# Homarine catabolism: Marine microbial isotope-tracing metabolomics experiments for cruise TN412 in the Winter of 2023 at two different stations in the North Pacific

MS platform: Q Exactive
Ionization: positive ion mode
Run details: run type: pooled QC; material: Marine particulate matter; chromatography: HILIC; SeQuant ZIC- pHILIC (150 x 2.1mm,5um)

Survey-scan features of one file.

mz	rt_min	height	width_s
647.780	24.59	2.4e5	12
118.087	24.59	1.7e5	30
532.814	24.59	1.7e5	11
128.846	24.59	1.7e5	39
750.302	24.59	1.6e5	6
855.766	24.61	3.1e5	28
531.817	24.61	3.0e5	10
455.847	24.61	2.6e5	8
73.532	24.61	1.6e5	15
604.816	24.61	1.3e5	10
349.881	24.63	2.5e5	20
83.039	24.63	1.7e5	7
478.838	24.64	1.1e5	6
504.837	24.65	2.4e5	7
442.863	24.65	2.0e5	14
399.874	24.65	1.8e5	16
425.853	24.65	1.7e5	8
391.866	24.65	1.3e5	7
467.847	24.65	1.1e5	12
76.040	24.67	2.1e5	13
400.870	24.67	2.1e5	6
126.103	24.67	1.7e5	14
374.857	24.67	1.6e5	11
128.877	24.67	1.6e5	6
111.092	24.67	8.8e4	13
268.893	24.69	3.1e5	16
372.893	24.69	1.7e5	9
229.950	24.69	1.5e5	8
71.030	24.72	2.1e5	24
87.056	24.72	1.5e5	16
122.071	24.72	1.2e5	15
212.033	24.72	1.2e5	15
227.174	24.72	7.0e4	6
140.082	24.73	1.7e5	15
266.929	24.73	1.0e5	7
187.978	24.73	7.3e4	11
88.113	24.73	5.7e4	5
64.017	24.75	2.8e5	7
180.964	24.75	9.0e4	7
163.978	24.75	7.7e4	8
